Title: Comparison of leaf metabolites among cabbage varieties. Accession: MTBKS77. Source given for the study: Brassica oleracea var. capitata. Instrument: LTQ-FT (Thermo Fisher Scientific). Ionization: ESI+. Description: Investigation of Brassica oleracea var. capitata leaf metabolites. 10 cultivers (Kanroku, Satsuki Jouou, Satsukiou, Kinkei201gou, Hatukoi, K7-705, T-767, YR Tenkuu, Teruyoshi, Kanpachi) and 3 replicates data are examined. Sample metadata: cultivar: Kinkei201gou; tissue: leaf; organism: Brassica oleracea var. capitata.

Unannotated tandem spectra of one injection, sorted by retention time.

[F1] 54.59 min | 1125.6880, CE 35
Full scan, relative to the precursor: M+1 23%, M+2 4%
995.535 10
996.668 5
1038.692 3
1039.688 4
1066.079 20
1066.704 100
1067.626 97
1096.740 4
1097.639 4
1106.686 23
1107.679 26

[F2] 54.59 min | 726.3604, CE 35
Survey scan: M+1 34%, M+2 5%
268.097 8
292.226 10
309.244 11
327.800 6
369.374 15
447.341 17
458.338 7
468.981 21
484.440 17
497.177 16
545.560 15
589.377 24
596.433 33
609.377 35
611.556 13
613.330 100
614.572 73
625.291 9
654.402 15
655.237 19
678.747 20
688.140 9

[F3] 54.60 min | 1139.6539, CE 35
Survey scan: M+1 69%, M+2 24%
1010.509 4
1081.561 100
1121.595 38

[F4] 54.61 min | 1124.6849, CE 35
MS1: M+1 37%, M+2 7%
994.574 6
995.651 7
1065.659 73
1066.625 100
1095.649 3
1096.590 4
1105.615 16
1106.619 27

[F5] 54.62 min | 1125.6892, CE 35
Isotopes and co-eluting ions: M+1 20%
995.630 8
996.637 5
1039.639 3
1066.623 100
1067.633 84
1096.619 4
1106.614 24
1107.641 23

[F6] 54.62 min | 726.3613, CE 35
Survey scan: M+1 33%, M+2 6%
319.323 12
342.308 17
383.411 21
435.532 21
469.769 12
519.432 20
538.083 32
564.323 54
577.645 20
596.188 100
596.928 42
608.627 43
609.569 21
611.160 12
612.914 80
613.529 87
614.432 56
655.623 40
661.556 14
707.567 77
708.232 24
709.565 15

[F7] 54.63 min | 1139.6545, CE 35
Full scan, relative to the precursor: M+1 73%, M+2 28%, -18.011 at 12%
1010.631 3
1053.540 3
1081.623 100
1121.568 40

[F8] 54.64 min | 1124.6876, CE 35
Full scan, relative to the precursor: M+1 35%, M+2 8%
994.646 7
995.653 6
1038.605 3
1065.694 90
1066.634 100
1095.539 3
1096.721 4
1105.628 17
1106.623 23

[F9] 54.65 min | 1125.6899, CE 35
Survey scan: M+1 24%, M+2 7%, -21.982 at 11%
995.617 7
996.643 6
1038.659 3
1039.630 4
1066.646 100
1067.639 91
1096.670 3
1097.752 4
1106.624 21
1107.651 25

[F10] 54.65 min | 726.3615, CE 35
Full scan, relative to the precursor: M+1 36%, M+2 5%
317.394 95
353.279 30
368.370 21
372.297 18
373.259 39
384.704 15
391.341 22
469.537 21
497.509 35
499.423 15
546.424 25
560.452 32
596.536 20
612.625 62
613.473 100
614.412 62
627.598 23
654.834 15
658.358 17
673.362 45
707.397 36
708.004 30

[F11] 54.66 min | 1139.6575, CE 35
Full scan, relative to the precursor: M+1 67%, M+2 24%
1010.623 4
1053.586 3
1081.593 100
1111.640 3
1121.632 38

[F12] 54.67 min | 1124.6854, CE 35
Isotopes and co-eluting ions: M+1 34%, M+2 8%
994.559 6
995.676 6
1038.640 4
1065.611 77
1066.615 100
1096.627 4
1105.645 16
1106.590 27

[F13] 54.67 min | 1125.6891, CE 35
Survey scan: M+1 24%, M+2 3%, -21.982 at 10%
995.617 7
996.625 6
1039.675 4
1066.603 80
1067.614 100
1097.678 4
1106.665 20
1107.717 26

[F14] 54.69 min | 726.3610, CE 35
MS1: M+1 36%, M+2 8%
313.022 20
347.786 26
360.320 23
442.683 44
459.482 20
483.550 15
525.589 16
569.219 29
596.501 59
612.542 27
613.415 100
614.600 35
622.259 14
627.277 32
628.671 14
640.330 19
655.586 19
659.007 39
705.462 29
707.545 69
708.360 39
709.174 29

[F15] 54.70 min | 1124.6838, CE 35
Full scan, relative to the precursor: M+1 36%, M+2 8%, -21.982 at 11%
994.582 8
995.636 6
1038.639 4
1065.608 96
1066.591 100
1095.647 3
1096.652 3
1105.681 21
1106.655 25

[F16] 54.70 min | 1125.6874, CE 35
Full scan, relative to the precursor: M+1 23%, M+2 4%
995.703 5
996.653 7
1039.665 4
1066.131 15
1066.907 67
1067.648 100
1097.760 5
1106.652 13
1107.666 30

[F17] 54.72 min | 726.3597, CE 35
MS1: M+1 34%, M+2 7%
295.095 8
317.890 14
357.190 10
372.138 13
464.464 9
465.200 8
469.096 13
475.385 11
516.220 7
519.888 8
545.332 13
597.433 36
609.063 10
612.531 22
613.440 100
614.617 20
637.713 9
641.268 14
675.408 13
693.462 10
707.241 35
708.117 7

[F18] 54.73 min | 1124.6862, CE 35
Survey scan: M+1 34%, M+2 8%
994.535 4
995.578 7
1038.685 3
1065.635 57
1066.619 100
1096.684 5
1105.667 12
1106.628 25

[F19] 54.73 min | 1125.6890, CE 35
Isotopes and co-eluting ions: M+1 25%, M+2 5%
995.674 8
996.649 4
1038.590 4
1065.913 10
1066.644 100
1067.641 60
1096.579 4
1106.618 27
1107.650 16

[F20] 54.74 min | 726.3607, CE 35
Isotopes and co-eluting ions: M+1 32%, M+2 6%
223.189 11
278.883 9
317.169 17
390.360 10
455.373 13
469.362 13
485.343 12
507.428 37
513.401 18
524.359 22
581.064 10
583.495 18
592.617 12
596.530 86
597.359 9
598.504 19
610.355 17
613.198 71
613.910 12
668.491 20
707.236 42
708.263 100

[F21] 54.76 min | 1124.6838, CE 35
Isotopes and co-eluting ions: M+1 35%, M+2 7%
994.554 7
995.577 7
1038.721 5
1065.598 79
1066.629 100
1096.680 4
1105.670 19
1106.648 26

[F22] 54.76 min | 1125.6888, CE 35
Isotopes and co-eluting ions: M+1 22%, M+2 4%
995.668 7
996.685 6
1039.697 4
1066.080 15
1066.772 100
1067.673 85
1096.575 3
1097.765 4
1106.628 24
1107.678 26

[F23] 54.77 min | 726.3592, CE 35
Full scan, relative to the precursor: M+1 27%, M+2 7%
379.061 12
391.234 31
443.274 22
461.880 14
469.243 38
481.973 43
485.496 20
486.191 15
487.052 22
514.374 14
531.626 15
588.200 15
596.296 45
613.488 100
614.769 81
627.708 22
640.549 16
654.626 26
683.578 26
690.599 14
706.475 20
708.377 58

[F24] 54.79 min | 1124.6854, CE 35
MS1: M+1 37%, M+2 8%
994.613 4
995.699 6
1038.699 4
1065.592 41
1066.592 100
1096.684 3
1105.835 11
1106.706 23

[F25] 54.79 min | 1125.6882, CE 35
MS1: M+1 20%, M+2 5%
995.564 7
996.642 4
1066.601 100
1067.634 56
1096.593 4
1106.703 21
1107.653 15

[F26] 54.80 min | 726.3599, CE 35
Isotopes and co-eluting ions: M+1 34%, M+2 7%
391.249 22
456.331 30
457.549 21
461.298 32
463.054 25
482.315 20
512.485 17
523.595 31
531.236 21
540.076 43
584.616 29
596.001 27
596.602 45
608.731 44
613.107 96
613.753 45
614.430 30
628.681 46
641.317 18
662.337 19
707.717 100
708.601 38

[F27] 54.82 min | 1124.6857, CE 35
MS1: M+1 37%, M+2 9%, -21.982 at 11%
994.576 5
995.690 7
1038.639 4
1065.627 54
1066.635 100
1096.720 4
1105.639 12
1106.610 26

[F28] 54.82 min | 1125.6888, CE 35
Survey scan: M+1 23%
995.544 4
996.636 6
1039.601 4
1065.713 5
1066.671 59
1067.613 100
1097.714 3
1106.654 12
1107.673 27

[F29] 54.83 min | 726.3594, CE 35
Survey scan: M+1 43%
283.057 24
413.083 31
430.276 20
441.400 36
456.306 55
468.712 44
474.382 24
484.271 41
524.463 28
535.131 24
597.730 20
612.318 51
613.354 55
614.642 17
627.486 69
636.384 36
640.659 45
642.917 24
690.761 23
695.419 26
707.389 100
708.363 41

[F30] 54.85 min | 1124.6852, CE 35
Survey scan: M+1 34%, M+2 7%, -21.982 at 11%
994.654 4
995.648 7
1038.729 3
1065.663 43
1066.607 100
1105.859 11
1106.670 23

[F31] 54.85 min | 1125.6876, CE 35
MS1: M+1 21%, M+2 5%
995.581 5
996.683 7
1039.624 5
1065.653 5
1066.701 73
1067.623 100
1097.795 5
1106.613 12
1107.648 32

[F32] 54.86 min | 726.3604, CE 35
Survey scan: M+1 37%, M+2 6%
283.276 66
284.931 41
485.226 54
504.585 25
525.356 32
563.929 24
596.348 61
608.798 24
612.837 58
613.629 100
614.722 49
623.377 40
625.382 36
627.440 52
639.847 24
645.769 24
647.756 25
650.229 49
689.614 22
704.662 23
707.557 86
708.398 45

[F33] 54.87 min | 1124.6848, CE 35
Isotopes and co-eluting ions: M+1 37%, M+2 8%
994.558 5
995.557 8
1038.594 4
1065.661 77
1066.614 100
1096.648 4
1105.650 18
1106.610 26

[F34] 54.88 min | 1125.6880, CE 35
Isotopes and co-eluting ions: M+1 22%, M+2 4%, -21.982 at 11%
995.680 6
996.599 4
1038.639 3
1066.618 100
1067.636 57
1096.617 4
1106.625 22
1107.653 16

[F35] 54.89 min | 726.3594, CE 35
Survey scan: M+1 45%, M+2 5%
287.946 15
341.987 20
366.202 18
408.268 21
458.008 10
463.406 12
514.179 25
527.280 20
596.484 100
597.524 13
613.521 84
614.767 19
622.433 42
625.373 13
632.179 32
632.923 27
649.544 18
661.153 39
667.356 16
690.776 21
707.514 47
708.623 34

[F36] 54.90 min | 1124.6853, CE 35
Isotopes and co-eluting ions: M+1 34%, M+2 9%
994.542 8
995.694 7
1037.571 4
1038.662 3
1065.679 100
1066.645 92
1095.626 3
1105.669 23
1106.717 23

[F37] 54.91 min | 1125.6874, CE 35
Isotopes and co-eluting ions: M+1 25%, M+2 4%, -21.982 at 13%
995.623 6
996.600 7
1039.573 4
1066.051 10
1066.726 65
1067.653 100
1097.718 4
1106.634 15
1107.750 28

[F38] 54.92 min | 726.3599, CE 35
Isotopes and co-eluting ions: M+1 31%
260.071 26
301.828 16
319.348 18
393.407 21
415.286 34
441.806 14
460.898 35
469.355 19
545.575 21
568.380 14
596.718 34
611.292 18
612.272 35
613.518 100
614.566 55
627.658 35
628.392 15
641.001 31
652.241 18
662.498 37
707.497 83
708.376 36

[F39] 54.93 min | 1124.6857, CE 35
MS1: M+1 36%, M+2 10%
994.529 5
995.573 5
1038.592 4
1065.669 60
1066.650 100
1096.627 3
1105.617 13
1106.667 25

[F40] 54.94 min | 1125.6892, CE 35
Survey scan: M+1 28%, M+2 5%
864.594 3
995.649 8
996.610 7
1038.742 3
1039.637 3
1066.031 18
1066.727 90
1067.662 100
1096.731 4
1097.705 4
1106.665 25
1107.647 24

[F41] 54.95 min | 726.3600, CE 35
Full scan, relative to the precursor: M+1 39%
318.008 17
342.093 24
357.286 24
372.137 17
373.308 27
468.267 18
484.518 50
508.173 16
516.474 24
596.421 60
601.373 20
607.380 26
609.164 20
613.476 100
614.585 97
627.521 16
669.608 22
687.501 19
695.478 24
698.648 47
707.547 78
708.500 63

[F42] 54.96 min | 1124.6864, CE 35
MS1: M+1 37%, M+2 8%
994.589 8
995.626 8
1037.724 4
1038.696 3
1065.653 100
1066.635 100
1095.690 3
1096.612 4
1105.652 23
1106.648 28

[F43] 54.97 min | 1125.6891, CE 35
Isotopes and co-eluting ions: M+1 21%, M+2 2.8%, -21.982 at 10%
995.689 7
996.745 5
1066.595 100
1067.595 82
1096.603 3
1097.720 3
1106.665 22
1107.757 22

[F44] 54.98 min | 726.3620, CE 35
243.072 48
308.022 68
331.026 36
369.247 37
427.124 31
469.082 38
489.392 29
521.027 42
546.437 29
547.650 60
579.302 80
596.343 100
609.142 31
612.475 82
613.315 79
614.497 94
626.853 68
653.989 32
664.506 48
695.451 79
707.869 69
708.744 67

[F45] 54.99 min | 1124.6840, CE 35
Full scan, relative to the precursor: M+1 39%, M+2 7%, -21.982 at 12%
994.590 7
995.571 8
1037.615 4
1038.681 4
1065.676 99
1066.648 100
1095.526 3
1096.645 4
1105.688 25
1106.685 27

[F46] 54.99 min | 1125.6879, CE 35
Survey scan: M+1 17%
995.568 6
996.611 3
1038.552 3
1066.595 100
1067.650 55
1096.584 4
1106.577 22
1107.637 15

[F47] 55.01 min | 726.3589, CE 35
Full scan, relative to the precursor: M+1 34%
269.267 20
334.338 41
368.296 12
371.854 25
435.199 35
444.667 63
447.376 13
469.266 26
485.249 30
554.356 65
595.513 28
596.340 16
610.692 15
612.822 100
626.962 44
628.756 15
651.913 40
680.058 18
695.263 14
707.007 33
707.978 73
708.728 15

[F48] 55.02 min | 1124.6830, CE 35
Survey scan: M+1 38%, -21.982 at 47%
994.568 7
995.675 7
1037.598 3
1038.683 4
1065.652 100
1066.643 89
1095.609 3
1105.605 22
1106.602 23

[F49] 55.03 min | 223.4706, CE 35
159.028 67
160.041 5
177.070 3
179.999 12
186.986 54
187.985 37
194.915 100
195.983 12
197.046 26
204.956 20
207.126 13

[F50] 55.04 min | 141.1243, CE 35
85.115 23
95.377 80
97.153 23
113.160 61
123.018 100

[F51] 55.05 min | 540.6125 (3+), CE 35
356.234 29
366.442 9
408.575 6
450.819 20
491.611 4
506.385 23
512.257 7
513.320 21
517.104 7
553.883 4
680.244 29
688.167 21
736.899 100
795.215 18
801.542 23
924.850 34
1114.774 3

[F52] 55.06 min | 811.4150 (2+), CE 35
665.782 6
666.523 8
680.109 43
681.044 6
722.643 12
727.793 5
736.624 100
737.550 13
787.798 7
788.529 9
793.395 3
794.055 3
801.683 4
994.443 3
1065.582 6
1066.532 4
1164.550 14
1165.584 10
1221.638 5
1222.554 4

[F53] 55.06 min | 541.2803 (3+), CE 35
491.529 15
498.094 4
509.945 13
526.006 5
680.381 7
736.791 100
737.448 14

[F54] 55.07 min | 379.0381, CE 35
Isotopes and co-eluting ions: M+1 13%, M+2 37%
310.135 43
311.005 100

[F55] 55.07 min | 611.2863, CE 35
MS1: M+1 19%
195.079 15
196.065 7
236.149 7
237.211 4
365.307 6
366.309 13
367.289 5
368.262 7
369.181 10
397.288 40
398.281 90
399.364 22
435.270 4
436.293 8
437.198 14
438.259 3
448.205 39
449.194 100
450.181 28
578.321 27
579.281 13
593.272 4

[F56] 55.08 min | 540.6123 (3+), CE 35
454.375 3
485.585 11
491.278 10
509.880 12
513.854 6
525.499 4
571.999 5
670.774 6
680.044 11
680.744 5
736.569 100
1038.127 5
1137.866 6

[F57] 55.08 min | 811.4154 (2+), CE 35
666.123 11
679.801 22
680.494 28
722.762 14
727.813 4
736.635 100
737.381 17
788.139 16
789.008 4
793.059 7
793.899 4
801.864 8
994.438 4
1065.502 6
1066.496 4
1164.557 14
1165.558 12
1221.499 5
1222.583 6

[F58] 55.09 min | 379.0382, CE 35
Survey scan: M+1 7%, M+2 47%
309.984 32
310.972 100

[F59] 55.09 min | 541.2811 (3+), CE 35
491.627 10
509.795 10
525.945 7
680.213 5
736.775 100

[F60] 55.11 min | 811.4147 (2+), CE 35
666.371 15
680.135 55
681.033 10
722.321 4
723.038 12
736.648 100
737.484 26
788.209 19
789.055 7
793.554 8
801.822 4
1065.468 7
1066.475 5
1164.558 11
1165.564 17
1166.580 5
1221.605 5
1222.653 6

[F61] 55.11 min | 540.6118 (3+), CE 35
456.271 4
482.354 8
491.028 5
497.743 4
509.751 27
679.770 9
736.504 100
737.296 4

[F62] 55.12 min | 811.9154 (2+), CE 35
666.458 19
680.175 49
681.023 29
723.034 15
728.461 4
736.810 100
737.537 62
788.519 29
789.458 7
793.731 10
794.533 5
802.192 7
995.585 5
1065.447 4
1066.489 8
1067.490 4
1164.541 9
1165.569 19
1166.606 8
1221.485 4
1222.546 8
1223.588 4

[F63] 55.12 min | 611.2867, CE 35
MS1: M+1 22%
195.125 13
196.237 6
236.143 5
237.165 4
365.193 7
366.201 12
368.245 5
369.213 10
397.234 42
398.274 95
399.321 18
435.343 4
436.187 6
437.171 14
448.187 41
449.215 100
450.256 19
578.242 31
579.313 9
592.289 4
593.253 4
